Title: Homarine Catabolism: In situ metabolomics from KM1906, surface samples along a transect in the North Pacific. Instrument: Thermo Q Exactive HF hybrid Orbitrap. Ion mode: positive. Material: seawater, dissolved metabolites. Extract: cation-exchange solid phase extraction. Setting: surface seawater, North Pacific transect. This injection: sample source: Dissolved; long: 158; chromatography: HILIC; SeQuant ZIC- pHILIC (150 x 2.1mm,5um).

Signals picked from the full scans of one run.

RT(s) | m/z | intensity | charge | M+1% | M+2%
326 | 182.118 | 2.0e4 | - | - | -
326 | 68.050 | 1.9e4 | - | - | -
326 | 213.094 | 1.8e4 | - | - | -
327 | 226.160 | 7.0e4 | - | - | -
327 | 424.264 | 5.1e4 | - | - | -
327 | 88.051 | 3.0e4 | - | - | -
328 | 106.053 | 3.6e4 | - | - | -
328 | 79.042 | 2.4e4 | - | - | -
329 | 227.317 | 3.7e4 | - | - | -
329 | 77.039 | 3.1e4 | - | - | -
330 | 288.290 | 3.2e4 | - | - | -
330 | 78.035 | 3.0e4 | - | - | -
330 | 156.991 | 2.4e4 | - | - | -
330 | 75.094 | 2.1e4 | - | - | -
330 | 316.188 | 2.1e4 | - | - | -
331 | 182.109 | 5.2e4 | - | - | -
331 | 93.045 | 3.7e4 | - | - | -
331 | 188.128 | 2.8e4 | - | - | -
331 | 246.243 | 2.6e4 | - | - | -
331 | 191.164 | 2.2e4 | - | - | -
331 | 104.037 | 2.1e4 | - | - | -
331 | 136.112 | 2.0e4 | - | - | -
332 | 156.150 | 3.6e4 | - | - | -
332 | 151.097 | 2.8e4 | - | - | -
332 | 219.047 | 2.4e4 | - | - | -
332 | 239.081 | 2.1e4 | - | - | -
332 | 297.041 | 2.0e4 | - | - | -
332 | 141.507 | 1.8e4 | - | - | -
333 | 84.058 | 3.2e4 | - | - | -
333 | 89.060 | 2.5e4 | - | - | -
333 | 217.061 | 2.5e4 | - | - | -
333 | 536.166 | 2.1e4 | - | - | -
334 | 134.090 | 6.6e4 | - | - | -
334 | 312.041 | 5.6e4 | - | - | -
334 | 358.201 | 5.4e4 | - | - | -
334 | 213.065 | 2.7e4 | - | - | -
334 | 391.961 | 2.5e4 | - | - | -
335 | 234.185 | 3.6e4 | - | - | -
335 | 256.166 | 2.8e4 | - | - | -
335 | 248.164 | 2.5e4 | - | - | -
335 | 226.053 | 2.4e4 | - | - | -
335 | 169.122 | 2.1e4 | - | - | -
336 | 119.061 | 6.2e4 | - | - | -
336 | 151.091 | 3.7e4 | - | - | -
336 | 314.147 | 3.2e4 | - | - | -
336 | 144.087 | 3.0e4 | - | - | -
337 | 227.314 | 3.4e4 | - | - | -
337 | 289.249 | 2.6e4 | - | - | -
337 | 181.122 | 2.4e4 | - | - | -
337 | 208.127 | 4.8e4 | - | - | -
337 | 141.510 | 4.4e4 | - | - | -
338 | 162.055 | 9.4e4 | - | - | -
338 | 392.288 | 5.9e4 | - | - | -
338 | 97.051 | 1.9e4 | - | - | -
339 | 318.028 | 4.1e4 | - | - | -
339 | 420.332 | 4.1e4 | - | - | -
339 | 104.107 | 1.8e4 | - | - | -
340 | 164.136 | 3.1e4 | - | - | -
340 | 66.035 | 2.1e4 | - | - | -
340 | 79.041 | 2.0e4 | - | - | -
341 | 340.268 | 6.1e4 | - | - | -
341 | 388.212 | 3.3e4 | - | - | -
341 | 97.992 | 2.4e4 | - | - | -
341 | 113.060 | 1.9e4 | - | - | -
342 | 200.133 | 7.5e4 | - | - | -
342 | 153.091 | 2.9e4 | - | - | -
342 | 191.164 | 2.7e4 | - | - | -
342 | 173.130 | 2.2e4 | - | - | -
343 | 96.077 | 3.4e4 | - | - | -
343 | 115.087 | 2.0e4 | - | - | -
343 | 399.891 | 1.8e4 | - | - | -
344 | 154.050 | 5.2e4 | - | - | -
344 | 399.109 | 2.8e4 | - | - | -
344 | 95.070 | 2.4e4 | - | - | -
344 | 166.086 | 1.9e4 | - | - | -
345 | 140.639 | 4.8e4 | - | - | -
345 | 141.510 | 4.0e4 | - | - | -
346 | 207.018 | 5.7e4 | - | - | -
347 | 167.045 | 2.9e4 | - | - | -
347 | 324.217 | 2.7e4 | - | - | -
347 | 185.165 | 2.5e4 | - | - | -
347 | 195.123 | 2.0e4 | - | - | -
347 | 256.264 | 4.9e4 | - | - | -
347 | 227.315 | 4.0e4 | - | - | -
347 | 239.128 | 2.0e4 | - | - | -
348 | 106.087 | 8.1e4 | - | - | -
348 | 180.982 | 1.8e4 | - | - | -
349 | 77.039 | 3.0e4 | - | - | -
349 | 475.298 | 2.4e4 | - | - | -
349 | 128.107 | 2.3e4 | - | - | -
350 | 96.056 | 7.3e4 | - | - | -
350 | 313.996 | 5.7e4 | - | - | -
350 | 86.097 | 5.6e4 | - | - | -
350 | 144.081 | 3.8e4 | - | - | -
350 | 111.067 | 3.1e4 | - | - | -
350 | 84.081 | 2.9e4 | - | - | -
350 | 275.277 | 2.3e4 | - | - | -
350 | 122.060 | 2.3e4 | - | - | -
350 | 73.040 | 2.2e4 | - | - | -
350 | 105.070 | 2.0e4 | - | - | -
350 | 140.987 | 2.0e4 | - | - | -
350 | 124.026 | 1.7e4 | - | - | -
351 | 80.050 | 9.3e4 | - | - | -
351 | 94.066 | 8.9e4 | - | - | -
351 | 97.040 | 8.0e4 | - | - | -
351 | 120.056 | 6.9e4 | - | - | -
351 | 369.135 | 6.2e4 | - | - | -
351 | 110.072 | 5.1e4 | - | - | -
351 | 107.061 | 3.9e4 | - | - | -
351 | 120.081 | 3.8e4 | - | - | -
351 | 84.057 | 3.8e4 | - | - | -
351 | 113.079 | 3.2e4 | - | - | -
351 | 144.087 | 3.0e4 | - | - | -
351 | 70.041 | 2.9e4 | - | - | -
351 | 289.249 | 2.6e4 | - | - | -
351 | 108.045 | 2.6e4 | - | - | -
351 | 173.130 | 2.6e4 | - | - | -
351 | 155.118 | 2.4e4 | - | - | -
351 | 98.061 | 2.0e4 | - | - | -
351 | 71.069 | 1.9e4 | - | - | -
351 | 104.107 | 1.7e4 | - | - | -
352 | 106.066 | 3.1e4 | - | - | -
352 | 398.374 | 2.9e4 | - | - | -
352 | 312.229 | 2.5e4 | - | - | -
352 | 151.097 | 2.3e4 | - | - | -
352 | 131.163 | 2.3e4 | - | - | -
352 | 129.102 | 2.2e4 | - | - | -
352 | 185.154 | 2.0e4 | - | - | -
353 | 121.072 | 4.6e4 | - | - | -
353 | 114.066 | 2.6e4 | - | - | -
353 | 198.128 | 2.5e4 | - | - | -
353 | 107.086 | 2.4e4 | - | - | -
353 | 158.097 | 2.0e4 | - | - | -
354 | 148.112 | 3.3e4 | - | - | -
354 | 216.160 | 2.0e4 | - | - | -
354 | 113.071 | 2.0e4 | - | - | -
354 | 134.097 | 1.9e4 | - | - | -
354 | 194.997 | 1.8e4 | - | - | -
354 | 140.082 | 1.7e4 | - | - | -
354 | 115.076 | 1.7e4 | - | - | -
354 | 350.327 | 1.7e4 | - | - | -
355 | 290.269 | 5.4e4 | - | - | -
355 | 69.045 | 4.8e4 | - | - | -
355 | 105.045 | 3.7e4 | - | - | -
355 | 104.037 | 2.0e4 | - | - | -
355 | 286.213 | 2.0e4 | - | - | -
355 | 213.093 | 1.6e4 | - | - | -
355 | 168.946 | 1.6e4 | - | - | -
356 | 125.082 | 2.6e4 | - | - | -
356 | 261.143 | 1.8e4 | - | - | -
356 | 358.234 | 1.8e4 | - | - | -
356 | 493.328 | 1.8e4 | - | - | -
356 | 111.081 | 1.8e4 | - | - | -
356 | 428.276 | 1.7e4 | - | - | -
356 | 311.020 | 1.7e4 | - | - | -
357 | 170.154 | 2.6e4 | - | - | -
357 | 200.128 | 2.2e4 | - | - | -
357 | 117.111 | 2.1e4 | - | - | -
357 | 172.133 | 2.1e4 | - | - | -
357 | 160.023 | 1.8e4 | - | - | -
357 | 146.081 | 1.5e4 | - | - | -
357 | 102.067 | 5.1e4 | - | - | -
357 | 438.379 | 2.6e4 | - | - | -
357 | 179.064 | 2.1e4 | - | - | -
358 | 195.027 | 7.1e4 | - | - | -
358 | 198.149 | 2.2e4 | - | - | -
358 | 197.129 | 1.5e4 | - | - | -
358 | 62.038 | 1.5e4 | - | - | -
359 | 159.022 | 2.4e4 | - | - | -
359 | 186.197 | 2.2e4 | - | - | -
359 | 82.066 | 1.9e4 | - | - | -
359 | 302.306 | 1.8e4 | - | - | -
360 | 284.295 | 1.9e4 | - | - | -
360 | 432.239 | 1.8e4 | - | - | -
360 | 104.107 | 1.7e4 | - | - | -
361 | 175.140 | 2.0e4 | - | - | -
361 | 166.086 | 2.0e4 | - | - | -
361 | 246.243 | 1.7e4 | - | - | -
361 | 330.264 | 1.6e4 | - | - | -
361 | 200.968 | 1.6e4 | - | - | -
362 | 384.359 | 3.7e4 | - | - | -
362 | 339.088 | 1.6e4 | - | - | -
363 | 149.071 | 1.5e4 | - | - | -
364 | 126.055 | 5.0e4 | - | - | -
364 | 286.117 | 3.1e4 | - | - | -
364 | 343.154 | 2.1e4 | - | - | -
364 | 356.280 | 1.8e4 | - | - | -
364 | 230.085 | 1.8e4 | - | - | -
364 | 447.348 | 1.7e4 | - | - | -
364 | 183.169 | 1.6e4 | - | - | -
365 | 141.983 | 1.7e4 | - | - | -
366 | 262.144 | 2.4e4 | - | - | -
366 | 199.049 | 1.7e4 | - | - | -
366 | 425.267 | 1.6e4 | - | - | -
366 | 709.516 | 1.6e4 | - | - | -
367 | 343.296 | 4.8e4 | 1 | 34 | -
368 | 182.027 | 1.6e4 | - | - | -
369 | 140.959 | 4.6e4 | - | - | -
369 | 230.045 | 3.4e4 | - | - | -
369 | 236.952 | 2.5e4 | - | - | -
369 | 142.004 | 2.0e4 | - | - | -
370 | 239.128 | 2.2e4 | - | - | -
370 | 371.327 | 2.1e4 | - | - | -
370 | 273.254 | 1.9e4 | - | - | -
370 | 338.056 | 1.6e4 | - | - | -
370 | 126.055 | 7.1e4 | - | - | -
370 | 158.137 | 2.3e4 | - | - | -
370 | 243.055 | 2.2e4 | - | - | -
370 | 213.114 | 2.1e4 | - | - | -
370 | 366.373 | 1.6e4 | - | - | -
371 | 164.054 | 3.0e4 | - | - | -
372 | 162.066 | 1.8e4 | - | - | -
372 | 153.066 | 1.5e4 | - | - | -
373 | 128.071 | 1.7e4 | - | - | -
373 | 552.871 | 1.6e4 | - | - | -
375 | 117.066 | 1.7e4 | - | - | -
375 | 234.918 | 1.5e4 | - | - | -
376 | 287.952 | 4.7e4 | - | - | -
376 | 218.212 | 2.2e4 | - | - | -
376 | 275.278 | 1.5e4 | - | - | -
376 | 137.107 | 1.5e4 | - | - | -
378 | 456.883 | 1.7e4 | - | - | -
379 | 189.149 | 1.5e4 | - | - | -
380 | 267.961 | 2.0e4 | - | - | -
381 | 322.910 | 1.6e4 | - | - | -
382 | 126.055 | 8.5e4 | - | - | -
382 | 156.991 | 2.0e4 | - | - | -
382 | 140.082 | 1.8e4 | - | - | -
382 | 227.201 | 1.6e4 | - | - | -
383 | 214.984 | 1.8e4 | - | - | -
383 | 182.118 | 1.7e4 | - | - | -
383 | 401.888 | 1.7e4 | - | - | -
383 | 186.149 | 1.6e4 | - | - | -
383 | 415.212 | 1.5e4 | - | - | -
383 | 158.081 | 1.5e4 | - | - | -
384 | 211.108 | 3.3e4 | - | - | -
385 | 225.033 | 3.2e4 | - | - | -
385 | 67.042 | 2.5e4 | - | - | -
385 | 132.066 | 2.4e4 | - | - | -
385 | 399.891 | 1.8e4 | - | - | -
387 | 126.055 | 8.3e4 | - | - | -
388 | 240.142 | 6.2e4 | - | - | -
388 | 160.023 | 1.7e4 | - | - | -
388 | 256.059 | 1.7e4 | - | - | -
388 | 188.092 | 1.7e4 | - | - | -
388 | 186.092 | 1.6e4 | - | - | -
388 | 234.134 | 1.5e4 | - | - | -
389 | 445.165 | 1.7e4 | - | - | -
390 | 188.128 | 2.6e4 | - | - | -
390 | 95.019 | 1.9e4 | - | - | -
390 | 168.946 | 1.8e4 | - | - | -
390 | 82.066 | 1.7e4 | - | - | -
390 | 115.087 | 1.6e4 | - | - | -
391 | 137.046 | 5.4e4 | - | - | -
391 | 382.877 | 2.3e4 | - | - | -
391 | 115.076 | 1.7e4 | - | - | -
391 | 136.062 | 1.6e4 | - | - | -
392 | 261.121 | 8.4e4 | - | - | -
392 | 141.034 | 7.4e4 | - | - | -
392 | 315.301 | 4.1e4 | - | - | -
392 | 85.051 | 2.2e4 | - | - | -
392 | 234.918 | 1.8e4 | - | - | -
392 | 316.285 | 1.7e4 | - | - | -
392 | 127.112 | 1.7e4 | - | - | -
392 | 425.267 | 1.6e4 | - | - | -
392 | 200.128 | 1.6e4 | - | - | -
392 | 106.066 | 1.6e4 | - | - | -
393 | 193.134 | 2.8e4 | - | - | -
393 | 141.066 | 2.5e4 | - | - | -
393 | 126.075 | 2.1e4 | - | - | -
393 | 111.081 | 1.6e4 | - | - | -
393 | 189.149 | 1.6e4 | - | - | -
393 | 73.040 | 1.6e4 | - | - | -
393 | 334.311 | 1.5e4 | - | - | -
393 | 105.070 | 1.5e4 | - | - | -
393 | 70.041 | 1.5e4 | - | - | -
394 | 269.959 | 2.0e4 | - | - | -
394 | 143.107 | 1.8e4 | - | - | -
394 | 198.113 | 1.7e4 | - | - | -
396 | 239.128 | 2.0e4 | - | - | -
396 | 73.065 | 1.6e4 | - | - | -
397 | 169.122 | 2.5e4 | - | - | -
397 | 170.154 | 1.8e4 | - | - | -
397 | 141.091 | 1.7e4 | - | - | -
397 | 156.102 | 1.7e4 | - | - | -
399 | 242.045 | 2.5e4 | - | - | -
399 | 215.045 | 2.1e4 | - | - | -
399 | 284.295 | 1.6e4 | - | - | -
400 | 140.034 | 4.0e4 | - | - | -
400 | 212.165 | 2.0e4 | - | - | -
400 | 113.060 | 1.7e4 | - | - | -
401 | 142.086 | 2.4e4 | - | - | -
402 | 98.091 | 1.9e4 | - | - | -
402 | 102.067 | 1.8e4 | - | - | -
403 | 60.058 | 2.4e4 | - | - | -
403 | 330.959 | 2.2e4 | - | - | -
403 | 288.011 | 1.8e4 | - | - | -
403 | 117.139 | 1.8e4 | - | - | -
403 | 371.327 | 1.6e4 | - | - | -
404 | 108.081 | 2.8e4 | - | - | -
404 | 144.081 | 1.9e4 | - | - | -
405 | 188.966 | 4.2e4 | - | - | -
405 | 144.102 | 2.9e4 | - | - | -
405 | 136.112 | 1.9e4 | - | - | -
405 | 160.097 | 1.8e4 | - | - | -
405 | 179.064 | 1.6e4 | - | - | -
405 | 179.045 | 3.0e4 | - | - | -
405 | 492.049 | 2.1e4 | - | - | -
405 | 133.097 | 1.8e4 | - | - | -
405 | 262.238 | 1.6e4 | - | - | -
407 | 190.964 | 3.9e4 | - | - | -
408 | 468.973 | 4.4e4 | - | - | -
408 | 180.066 | 2.7e4 | - | - | -
408 | 208.118 | 2.0e4 | - | - | -
408 | 330.264 | 1.8e4 | - | - | -
408 | 157.170 | 1.8e4 | - | - | -
409 | 269.057 | 5.7e4 | - | - | -
409 | 457.069 | 4.5e4 | - | - | -
409 | 285.973 | 4.3e4 | - | - | -
409 | 261.955 | 2.1e4 | - | - | -
409 | 165.139 | 1.9e4 | - | - | -
409 | 183.149 | 1.5e4 | - | - | -
410 | 217.061 | 3.0e4 | - | - | -
410 | 121.040 | 2.3e4 | - | - | -
410 | 139.112 | 1.6e4 | - | - | -
411 | 351.945 | 1.5e4 | - | - | -
412 | 425.267 | 1.9e4 | - | - | -
412 | 306.181 | 1.6e4 | - | - | -
413 | 446.991 | 1.8e4 | - | - | -
413 | 114.067 | 1.7e4 | - | - | -
413 | 140.082 | 1.6e4 | - | - | -
414 | 180.044 | 1.6e4 | - | - | -
416 | 316.285 | 1.6e4 | - | - | -
416 | 447.347 | 1.5e4 | - | - | -
417 | 162.113 | 4.9e4 | - | - | -
417 | 231.134 | 3.3e4 | - | - | -
417 | 114.055 | 2.4e4 | - | - | -
417 | 77.080 | 1.7e4 | - | - | -
418 | 112.051 | 8.2e4 | - | - | -
418 | 160.097 | 1.8e4 | - | - | -
418 | 82.066 | 1.5e4 | - | - | -
420 | 223.084 | 5.8e4 | - | - | -
420 | 152.071 | 2.6e4 | - | - | -
420 | 209.013 | 1.8e4 | - | - | -
420 | 155.090 | 1.7e4 | - | - | -
420 | 239.080 | 1.9e4 | - | - | -
420 | 202.144 | 1.8e4 | - | - | -
421 | 85.051 | 1.6e4 | - | - | -
422 | 204.066 | 1.6e4 | - | - | -
423 | 97.077 | 7.9e4 | - | - | -
423 | 233.090 | 7.4e4 | - | - | -
423 | 162.985 | 2.0e4 | - | - | -
423 | 136.062 | 1.7e4 | - | - | -
424 | 172.097 | 4.1e4 | - | - | -
424 | 174.113 | 2.1e4 | - | - | -
424 | 239.128 | 1.6e4 | - | - | -
424 | 146.081 | 1.6e4 | - | - | -
425 | 116.052 | 9.1e4 | - | - | -
425 | 226.211 | 2.8e4 | - | - | -
425 | 230.175 | 2.6e4 | - | - | -
425 | 230.065 | 2.1e4 | - | - | -
425 | 161.012 | 1.9e4 | - | - | -
425 | 131.163 | 1.8e4 | - | - | -
425 | 244.118 | 1.8e4 | - | - | -
426 | 251.985 | 2.2e4 | - | - | -
426 | 185.154 | 1.6e4 | - | - | -
426 | 156.102 | 1.5e4 | - | - | -
427 | 294.076 | 2.2e4 | - | - | -
427 | 482.405 | 2.0e4 | - | - | -
427 | 102.067 | 1.5e4 | - | - | -
427 | 456.883 | 1.5e4 | - | - | -
428 | 313.144 | 8.6e4 | - | - | -
428 | 230.248 | 6.3e4 | - | - | -
428 | 680.481 | 3.1e4 | - | - | -
428 | 123.041 | 2.3e4 | - | - | -
428 | 227.201 | 2.0e4 | - | - | -
428 | 183.102 | 1.7e4 | - | - | -
429 | 469.939 | 3.3e4 | - | - | -
429 | 195.122 | 2.8e4 | - | - | -
429 | 170.154 | 2.6e4 | - | - | -
429 | 179.064 | 2.3e4 | - | - | -
429 | 304.248 | 2.1e4 | - | - | -
429 | 253.095 | 1.9e4 | - | - | -
429 | 89.060 | 1.5e4 | - | - | -
430 | 125.108 | 5.2e4 | - | - | -
430 | 168.946 | 2.7e4 | - | - | -
430 | 157.097 | 2.7e4 | - | - | -
430 | 227.309 | 2.6e4 | - | - | -
430 | 251.223 | 2.3e4 | - | - | -
430 | 401.887 | 2.0e4 | - | - | -
430 | 141.091 | 1.6e4 | - | - | -
431 | 136.022 | 9.2e4 | - | - | -
431 | 148.097 | 5.6e4 | - | - | -
431 | 258.040 | 3.9e4 | - | - | -
431 | 140.959 | 3.2e4 | - | - | -
431 | 186.185 | 2.5e4 | - | - | -
431 | 108.927 | 2.5e4 | - | - | -
431 | 133.105 | 2.4e4 | - | - | -
431 | 153.077 | 2.3e4 | - | - | -
431 | 117.066 | 2.1e4 | - | - | -
